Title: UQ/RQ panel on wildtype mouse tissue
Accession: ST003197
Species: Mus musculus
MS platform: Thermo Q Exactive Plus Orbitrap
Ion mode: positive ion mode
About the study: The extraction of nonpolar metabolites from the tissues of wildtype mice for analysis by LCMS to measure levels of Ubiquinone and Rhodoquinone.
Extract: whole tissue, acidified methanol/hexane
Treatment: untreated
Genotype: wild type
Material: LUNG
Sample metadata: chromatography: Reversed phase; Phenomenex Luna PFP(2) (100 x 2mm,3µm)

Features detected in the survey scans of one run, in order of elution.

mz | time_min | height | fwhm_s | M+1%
961.716 | 8.50 | 3.2e4 | 13 | -
888.746 | 8.50 | 2.7e4 | 3 | -
930.712 | 8.50 | 2.5e4 | 5 | -
802.607 | 8.51 | 2.7e4 | 2 | -
647.461 | 8.51 | 4.5e4 | 2 | -
803.602 | 8.51 | 3.0e4 | 3 | -
833.417 | 8.51 | 2.6e4 | 22 | -
827.614 | 8.52 | 2.6e4 | 1 | -
947.744 | 8.52 | 2.9e4 | 2 | -
900.687 | 8.52 | 2.8e4 | 1 | -
793.555 | 8.52 | 2.7e4 | 1 | -
786.592 | 8.52 | 2.4e4 | 1 | -
672.534 | 8.52 | 2.3e4 | 1 | -
647.473 | 8.53 | 4.5e4 | 2 | -
800.559 | 8.53 | 2.5e4 | 1 | -
950.651 | 8.53 | 2.6e4 | 1 | -
788.599 | 8.53 | 2.4e4 | 2 | -
925.719 | 8.54 | 6.3e4 | 2 | -
679.463 | 8.54 | 3.5e4 | 2 | -
797.571 | 8.54 | 3.2e4 | 1 | -
864.613 | 8.54 | 3.2e4 | 1 | -
602.602 | 8.54 | 2.9e4 | 10 | -
761.588 | 8.54 | 2.9e4 | 10 | -
645.455 | 8.54 | 2.6e4 | 3 | 51
851.568 | 8.54 | 2.6e4 | 4 | -
688.399 | 8.54 | 2.4e4 | 10 | -
646.614 | 8.54 | 2.4e4 | 1 | -
798.683 | 8.54 | 2.3e4 | 2 | -
648.472 | 8.54 | 2.4e4 | 7 | -
621.432 | 8.54 | 4.9e4 | 1 | -
616.625 | 8.55 | 3.6e4 | 7 | -
950.663 | 8.55 | 3.2e4 | 2 | -
829.624 | 8.55 | 3.2e4 | 5 | -
899.737 | 8.56 | 5.2e4 | 2 | -
647.461 | 8.56 | 5.0e4 | 2 | -
639.337 | 8.56 | 4.6e4 | 1 | -
759.583 | 8.56 | 3.3e4 | 3 | -
811.579 | 8.56 | 3.1e4 | 6 | -
995.676 | 8.56 | 2.8e4 | 2 | -
755.558 | 8.56 | 2.7e4 | 5 | -
750.522 | 8.56 | 2.5e4 | 27 | -
809.563 | 8.56 | 2.4e4 | 3 | -
621.439 | 8.56 | 6.0e4 | 1 | -
889.662 | 8.56 | 5.0e4 | 5 | -
856.656 | 8.56 | 3.1e4 | 2 | -
968.653 | 8.56 | 3.0e4 | 4 | -
924.648 | 8.56 | 2.6e4 | 1 | -
815.521 | 8.56 | 2.3e4 | 1 | -
853.591 | 8.56 | 2.3e4 | 1 | 63
635.419 | 8.56 | 2.9e4 | 3 | -
702.538 | 8.56 | 2.6e4 | 25 | -
903.622 | 8.56 | 2.5e4 | 1 | -
749.533 | 8.56 | 2.4e4 | 7 | -
679.474 | 8.58 | 3.4e4 | 2 | -
840.690 | 8.58 | 2.5e4 | 2 | -
901.677 | 8.58 | 3.1e4 | 2 | -
941.742 | 8.58 | 5.6e4 | 2 | -
967.657 | 8.58 | 4.8e4 | 2 | -
902.688 | 8.58 | 3.9e4 | 8 | -
942.718 | 8.58 | 3.4e4 | 1 | -
833.561 | 8.58 | 3.3e4 | 14 | -
916.693 | 8.58 | 3.3e4 | 3 | -
743.417 | 8.58 | 2.6e4 | 3 | -
877.578 | 8.58 | 2.5e4 | 2 | -
733.555 | 8.58 | 2.4e4 | 24 | -
851.582 | 8.58 | 2.4e4 | 3 | -
853.598 | 8.58 | 2.3e4 | 1 | -
621.438 | 8.59 | 5.6e4 | 1 | -
799.571 | 8.59 | 5.2e4 | 6 | -
949.660 | 8.59 | 5.1e4 | 6 | -
837.578 | 8.59 | 4.1e4 | 9 | -
947.734 | 8.59 | 3.8e4 | 1 | -
811.593 | 8.59 | 3.6e4 | 2 | -
944.721 | 8.59 | 3.4e4 | 4 | -
675.501 | 8.59 | 3.3e4 | 9 | -
673.485 | 8.59 | 3.1e4 | 2 | 53
618.620 | 8.59 | 3.0e4 | 78 | -
930.699 | 8.59 | 2.8e4 | 3 | -
924.626 | 8.59 | 2.7e4 | 2 | -
903.615 | 8.59 | 2.6e4 | 2 | -
815.639 | 8.59 | 2.5e4 | 4 | -
971.751 | 8.59 | 2.4e4 | 4 | -
723.493 | 8.59 | 2.3e4 | 3 | -
615.590 | 8.59 | 5.4e4 | 1 | -
677.481 | 8.60 | 3.1e4 | 3 | -
757.592 | 8.60 | 2.8e4 | 2 | -
679.464 | 8.60 | 3.3e4 | 4 | -
737.557 | 8.60 | 2.5e4 | 1 | -
969.718 | 8.61 | 3.0e4 | 5 | -
949.674 | 8.61 | 4.9e4 | 2 | -
785.576 | 8.61 | 3.8e4 | 7 | -
757.570 | 8.61 | 3.2e4 | 2 | -
925.702 | 8.61 | 6.1e4 | 2 | -
747.522 | 8.61 | 5.2e4 | 38 | -
701.398 | 8.61 | 4.1e4 | 16 | -
677.471 | 8.61 | 3.5e4 | 2 | -
743.435 | 8.61 | 2.6e4 | 2 | -
833.417 | 8.61 | 2.5e4 | 1 | -
954.718 | 8.61 | 2.5e4 | 2 | -
900.681 | 8.61 | 2.4e4 | 1 | -
731.529 | 8.63 | 3.6e4 | 1 | -
969.710 | 8.63 | 2.9e4 | 1 | -
888.745 | 8.63 | 2.5e4 | 4 | -
647.473 | 8.64 | 5.1e4 | 3 | -
815.541 | 8.64 | 2.3e4 | 1 | -
965.704 | 8.64 | 2.3e4 | 2 | -
813.618 | 8.64 | 5.4e4 | 11 | -
649.433 | 8.64 | 5.3e4 | 1 | -
880.598 | 8.64 | 5.3e4 | 30 | -
639.352 | 8.64 | 4.9e4 | 12 | -
840.681 | 8.64 | 4.9e4 | 16 | -
942.728 | 8.64 | 4.8e4 | 5 | -
916.696 | 8.64 | 4.7e4 | 9 | -
817.591 | 8.64 | 4.7e4 | 6 | -
856.651 | 8.64 | 4.7e4 | 21 | -
859.673 | 8.64 | 4.7e4 | 7 | -
803.607 | 8.64 | 4.7e4 | 70 | -
947.723 | 8.64 | 4.4e4 | 4 | -
902.691 | 8.64 | 4.1e4 | 7 | -
993.667 | 8.64 | 4.0e4 | 24 | -
748.532 | 8.64 | 3.8e4 | 44 | -
830.646 | 8.64 | 3.7e4 | 14 | -
971.745 | 8.64 | 3.6e4 | 8 | -
815.639 | 8.64 | 3.5e4 | 2 | -
811.579 | 8.64 | 3.5e4 | 3 | -
853.587 | 8.64 | 3.4e4 | 3 | -
954.721 | 8.64 | 3.4e4 | 2 | -
930.718 | 8.64 | 3.3e4 | 3 | -
900.664 | 8.64 | 3.3e4 | 7 | -
877.574 | 8.64 | 3.2e4 | 2 | -
721.491 | 8.64 | 3.1e4 | 8 | -
970.724 | 8.64 | 3.1e4 | 10 | -
833.563 | 8.64 | 3.1e4 | 3 | -
800.562 | 8.64 | 2.9e4 | 1 | -
671.470 | 8.64 | 2.9e4 | 7 | -
977.693 | 8.64 | 2.9e4 | 3 | -
851.573 | 8.64 | 2.9e4 | 3 | -
608.577 | 8.64 | 2.8e4 | 5 | -
821.592 | 8.64 | 2.8e4 | 4 | -
648.472 | 8.64 | 2.8e4 | 2 | -
602.599 | 8.64 | 2.7e4 | 11 | -
609.363 | 8.64 | 2.7e4 | 2 | -
756.546 | 8.64 | 2.6e4 | 2 | -
734.569 | 8.64 | 2.6e4 | 10 | -
795.545 | 8.64 | 2.5e4 | 1 | -
658.506 | 8.64 | 2.5e4 | 10 | -
646.619 | 8.64 | 2.5e4 | 5 | -
962.718 | 8.64 | 2.5e4 | 6 | -
765.516 | 8.64 | 2.5e4 | 8 | -
769.607 | 8.64 | 2.5e4 | 1 | -
843.597 | 8.64 | 2.4e4 | 1 | -
688.519 | 8.64 | 2.3e4 | 6 | -
944.728 | 8.65 | 2.7e4 | 1 | -
638.608 | 8.65 | 2.5e4 | 2 | -
968.652 | 8.65 | 2.5e4 | 2 | -
950.664 | 8.66 | 3.2e4 | 4 | -
837.575 | 8.66 | 3.8e4 | 1 | -
796.541 | 8.66 | 3.0e4 | 30 | -
782.565 | 8.66 | 2.5e4 | 2 | -
899.727 | 8.66 | 5.8e4 | 2 | -
889.665 | 8.66 | 5.6e4 | 2 | -
699.400 | 8.66 | 5.0e4 | 49 | -
842.692 | 8.66 | 4.7e4 | 36 | -
906.650 | 8.66 | 4.3e4 | 1 | -
872.746 | 8.66 | 4.2e4 | 12 | -
864.619 | 8.66 | 4.0e4 | 10 | -
837.586 | 8.66 | 3.9e4 | 3 | -
757.569 | 8.66 | 3.3e4 | 7 | -
788.594 | 8.66 | 3.3e4 | 7 | -
862.616 | 8.66 | 3.2e4 | 1 | -
645.449 | 8.66 | 3.2e4 | 4 | -
635.419 | 8.66 | 3.1e4 | 1 | -
796.637 | 8.66 | 3.0e4 | 6 | -
961.718 | 8.66 | 2.9e4 | 8 | -
783.587 | 8.66 | 2.8e4 | 3 | 62
800.570 | 8.66 | 2.8e4 | 1 | -
847.637 | 8.66 | 2.8e4 | 3 | -
753.495 | 8.66 | 2.6e4 | 2 | -
972.744 | 8.66 | 2.5e4 | 9 | 73
633.448 | 8.66 | 2.5e4 | 2 | -
771.603 | 8.66 | 2.5e4 | 3 | -
623.377 | 8.66 | 2.5e4 | 4 | -
703.511 | 8.66 | 2.3e4 | 2 | -
941.736 | 8.66 | 6.1e4 | 1 | -
814.652 | 8.66 | 5.3e4 | 25 | -
924.780 | 8.66 | 5.3e4 | 4 | -
926.715 | 8.66 | 5.1e4 | 1 | -
631.537 | 8.66 | 4.5e4 | 20 | -
775.429 | 8.66 | 3.7e4 | 13 | -
969.720 | 8.66 | 3.5e4 | 1 | -
902.684 | 8.66 | 3.4e4 | 2 | -
743.417 | 8.66 | 3.2e4 | 4 | -
833.418 | 8.66 | 3.1e4 | 7 | -
810.549 | 8.66 | 2.9e4 | 2 | -
797.543 | 8.66 | 2.6e4 | 1 | 57
723.476 | 8.66 | 2.3e4 | 1 | -
942.736 | 8.68 | 2.9e4 | 1 | -
838.620 | 8.68 | 2.8e4 | 2 | -
812.634 | 8.68 | 2.5e4 | 5 | -
751.501 | 8.68 | 2.4e4 | 11 | -
757.588 | 8.68 | 3.0e4 | 1 | -
954.732 | 8.68 | 2.4e4 | 3 | -
797.569 | 8.69 | 2.9e4 | 2 | -
924.649 | 8.69 | 2.4e4 | 1 | -
799.575 | 8.69 | 4.3e4 | 2 | -
644.493 | 8.69 | 3.2e4 | 33 | -
743.435 | 8.69 | 2.9e4 | 4 | -
961.709 | 8.69 | 2.6e4 | 2 | -
723.489 | 8.69 | 2.5e4 | 1 | -
925.704 | 8.69 | 5.7e4 | 1 | -
949.667 | 8.69 | 5.1e4 | 8 | -
635.408 | 8.69 | 2.7e4 | 2 | -
888.746 | 8.69 | 2.8e4 | 5 | -
890.641 | 8.69 | 2.7e4 | 7 | -
793.559 | 8.70 | 2.5e4 | 1 | -
946.728 | 8.70 | 4.2e4 | 27 | -
942.722 | 8.70 | 4.0e4 | 4 | -
616.625 | 8.70 | 3.8e4 | 6 | -
671.467 | 8.70 | 3.7e4 | 7 | -
829.630 | 8.70 | 3.5e4 | 7 | -
993.669 | 8.70 | 3.4e4 | 7 | -
645.448 | 8.70 | 3.2e4 | 4 | -
959.719 | 8.70 | 2.8e4 | 8 | -
979.700 | 8.70 | 2.8e4 | 11 | -
970.733 | 8.70 | 2.6e4 | 3 | -
862.493 | 8.70 | 2.3e4 | 2 | -
750.524 | 8.70 | 2.3e4 | 5 | -
675.488 | 8.70 | 2.5e4 | 1 | -
679.464 | 8.71 | 3.5e4 | 5 | -
777.577 | 8.71 | 2.6e4 | 4 | -
737.474 | 8.71 | 2.4e4 | 1 | -
851.567 | 8.71 | 2.3e4 | 2 | -
941.724 | 8.72 | 6.0e4 | 2 | -
945.730 | 8.72 | 5.2e4 | 10 | -
944.719 | 8.72 | 4.3e4 | 27 | -
673.489 | 8.72 | 4.2e4 | 12 | -
843.681 | 8.72 | 3.8e4 | 12 | 49
817.616 | 8.72 | 3.6e4 | 2 | -
807.558 | 8.72 | 3.4e4 | 17 | -
963.731 | 8.72 | 3.4e4 | 10 | -
648.472 | 8.72 | 3.2e4 | 6 | -
797.569 | 8.72 | 3.2e4 | 1 | -
903.595 | 8.72 | 2.9e4 | 1 | -
743.417 | 8.72 | 2.6e4 | 3 | -
853.598 | 8.72 | 2.4e4 | 2 | -
932.682 | 8.72 | 4.5e4 | 48 | -
785.580 | 8.72 | 3.8e4 | 6 | -
827.604 | 8.72 | 3.4e4 | 14 | -
877.576 | 8.72 | 2.7e4 | 5 | -
788.598 | 8.72 | 2.6e4 | 9 | 60
609.362 | 8.72 | 2.4e4 | 2 | -
899.722 | 8.72 | 5.7e4 | 3 | -
901.689 | 8.72 | 4.8e4 | 14 | -
731.541 | 8.72 | 4.4e4 | 12 | -
675.502 | 8.72 | 3.5e4 | 2 | -
707.471 | 8.72 | 3.2e4 | 12 | -
749.531 | 8.72 | 2.7e4 | 7 | -
971.732 | 8.72 | 2.6e4 | 3 | -
977.693 | 8.72 | 2.5e4 | 9 | -
798.674 | 8.72 | 2.4e4 | 2 | -
975.732 | 8.72 | 2.3e4 | 4 | -
721.490 | 8.73 | 2.8e4 | 49 | -
861.627 | 8.73 | 5.2e4 | 6 | -
817.591 | 8.73 | 3.9e4 | 3 | -
693.465 | 8.73 | 3.6e4 | 1 | 52
783.573 | 8.73 | 2.9e4 | 6 | -
723.489 | 8.73 | 2.9e4 | 1 | -
961.722 | 8.73 | 2.8e4 | 4 | -
968.650 | 8.73 | 2.8e4 | 2 | -
930.716 | 8.73 | 2.7e4 | 1 | -
650.435 | 8.73 | 2.3e4 | 2 | -
647.473 | 8.73 | 5.4e4 | 5 | -
825.569 | 8.73 | 2.3e4 | 2 | -
929.697 | 8.74 | 6.0e4 | 20 | 47
839.668 | 8.74 | 4.0e4 | 3 | -
847.629 | 8.74 | 3.6e4 | 13 | 57
957.709 | 8.74 | 3.1e4 | 9 | -
774.578 | 8.74 | 3.0e4 | 1 | -
853.591 | 8.74 | 2.5e4 | 2 | -
623.377 | 8.74 | 2.5e4 | 7 | -
733.544 | 8.74 | 2.3e4 | 2 | -
679.475 | 8.75 | 3.4e4 | 2 | -
955.729 | 8.75 | 3.1e4 | 4 | -
818.603 | 8.75 | 2.8e4 | 1 | -
797.624 | 8.75 | 2.5e4 | 2 | -
709.508 | 8.75 | 5.4e4 | 30 | -
757.588 | 8.75 | 2.8e4 | 2 | -
734.568 | 8.75 | 2.3e4 | 8 | -
600.469 | 8.75 | 2.3e4 | 3 | -
969.729 | 8.75 | 2.3e4 | 2 | -
688.521 | 8.76 | 2.3e4 | 10 | -
796.542 | 8.76 | 2.9e4 | 21 | -
675.501 | 8.76 | 2.5e4 | 1 | -
851.580 | 8.76 | 2.3e4 | 2 | -
950.665 | 8.77 | 3.1e4 | 2 | -
839.654 | 8.77 | 3.5e4 | 5 | -
954.733 | 8.77 | 2.8e4 | 1 | -
957.717 | 8.77 | 2.5e4 | 1 | -
731.415 | 8.77 | 6.0e4 | 20 | -
757.446 | 8.77 | 5.6e4 | 28 | -
967.649 | 8.77 | 5.5e4 | 14 | 47
899.726 | 8.77 | 5.4e4 | 4 | -
792.545 | 8.77 | 4.8e4 | 26 | 79
701.411 | 8.77 | 4.0e4 | 1 | -
635.415 | 8.77 | 4.0e4 | 5 | -
817.616 | 8.77 | 4.0e4 | 3 | -
629.608 | 8.77 | 3.7e4 | 15 | -
961.712 | 8.77 | 3.3e4 | 6 | -
675.489 | 8.77 | 3.2e4 | 1 | -
616.625 | 8.77 | 3.2e4 | 3 | -
969.715 | 8.77 | 3.1e4 | 2 | -
743.435 | 8.77 | 3.0e4 | 2 | 45
833.418 | 8.77 | 3.0e4 | 9 | -
707.473 | 8.77 | 2.9e4 | 5 | -
757.571 | 8.77 | 2.9e4 | 1 | -
888.752 | 8.77 | 2.8e4 | 1 | -
809.549 | 8.77 | 2.5e4 | 8 | -
705.508 | 8.77 | 2.4e4 | 11 | -
889.663 | 8.78 | 5.8e4 | 7 | -
647.462 | 8.78 | 4.9e4 | 2 | -
639.336 | 8.78 | 4.7e4 | 2 | -
926.695 | 8.78 | 4.6e4 | 1 | -
837.578 | 8.78 | 4.2e4 | 9 | -
677.475 | 8.78 | 3.9e4 | 11 | -
902.696 | 8.78 | 3.7e4 | 1 | -
800.567 | 8.78 | 3.2e4 | 16 | -
817.592 | 8.78 | 3.1e4 | 1 | -
995.682 | 8.78 | 2.9e4 | 5 | -
644.506 | 8.78 | 2.9e4 | 2 | -
629.617 | 8.78 | 2.8e4 | 2 | -
890.638 | 8.78 | 2.6e4 | 4 | -
777.575 | 8.78 | 2.6e4 | 11 | -
784.586 | 8.78 | 2.5e4 | 4 | -
853.591 | 8.78 | 2.4e4 | 2 | -
755.561 | 8.78 | 2.4e4 | 6 | -
665.460 | 8.78 | 5.9e4 | 15 | -
621.439 | 8.78 | 5.6e4 | 5 | -
862.627 | 8.78 | 3.0e4 | 5 | -
930.701 | 8.78 | 2.7e4 | 2 | -
638.611 | 8.78 | 2.6e4 | 9 | 44
810.550 | 8.78 | 2.6e4 | 3 | -
815.640 | 8.78 | 2.5e4 | 15 | -
971.740 | 8.78 | 2.4e4 | 2 | 82
637.394 | 8.78 | 2.6e4 | 24 | -
954.740 | 8.79 | 2.4e4 | 1 | -
924.780 | 8.79 | 5.3e4 | 2 | -
645.454 | 8.79 | 2.4e4 | 4 | -
671.471 | 8.80 | 2.6e4 | 2 | -
757.570 | 8.80 | 3.3e4 | 3 | -
969.734 | 8.80 | 2.6e4 | 1 | -
796.634 | 8.80 | 2.5e4 | 4 | -
821.589 | 8.80 | 2.5e4 | 2 | -
977.701 | 8.80 | 2.4e4 | 2 | -
950.660 | 8.80 | 2.9e4 | 3 | -
847.626 | 8.80 | 2.6e4 | 1 | -
942.734 | 8.80 | 3.0e4 | 3 | -
872.747 | 8.80 | 2.7e4 | 1 | -
930.710 | 8.80 | 2.4e4 | 2 | -
750.528 | 8.81 | 2.6e4 | 2 | -
811.573 | 8.81 | 3.0e4 | 3 | -
600.470 | 8.82 | 2.6e4 | 18 | -
647.469 | 8.82 | 4.8e4 | 4 | -
955.722 | 8.82 | 3.1e4 | 2 | -
971.737 | 8.82 | 2.3e4 | 2 | -
753.500 | 8.82 | 2.3e4 | 4 | -
639.336 | 8.84 | 5.7e4 | 2 | -
701.398 | 8.84 | 4.1e4 | 8 | -
677.483 | 8.84 | 3.5e4 | 1 | -
827.602 | 8.84 | 3.4e4 | 2 | -
649.442 | 8.84 | 4.3e4 | 4 | -
635.416 | 8.84 | 3.1e4 | 5 | -
963.727 | 8.84 | 3.0e4 | 13 | -
957.708 | 8.84 | 2.9e4 | 5 | 57
761.590 | 8.84 | 2.8e4 | 11 | -
888.757 | 8.84 | 2.7e4 | 2 | -
783.585 | 8.84 | 2.5e4 | 2 | -
889.666 | 8.85 | 5.2e4 | 1 | -
965.714 | 8.85 | 2.5e4 | 3 | -
926.702 | 8.85 | 4.5e4 | 5 | -
901.684 | 8.85 | 3.6e4 | 3 | -
829.636 | 8.85 | 3.3e4 | 4 | 84
757.592 | 8.85 | 3.0e4 | 1 | -
647.474 | 8.85 | 4.6e4 | 2 | -
802.603 | 8.85 | 4.3e4 | 22 | -
864.618 | 8.85 | 4.2e4 | 9 | -
793.547 | 8.85 | 4.1e4 | 8 | -
845.623 | 8.85 | 3.7e4 | 12 | -
950.656 | 8.85 | 3.3e4 | 1 | -
766.523 | 8.85 | 3.2e4 | 33 | -
629.607 | 8.85 | 3.2e4 | 5 | -
839.667 | 8.85 | 3.2e4 | 1 | -
955.721 | 8.85 | 3.2e4 | 1 | -
817.590 | 8.85 | 3.1e4 | 1 | -
743.417 | 8.85 | 3.0e4 | 3 | -
959.715 | 8.85 | 3.0e4 | 6 | -
890.646 | 8.85 | 2.9e4 | 1 | -
930.708 | 8.85 | 2.6e4 | 2 | -
646.623 | 8.85 | 2.3e4 | 8 | -
851.577 | 8.85 | 2.3e4 | 4 | 45
629.618 | 8.85 | 3.1e4 | 3 | -
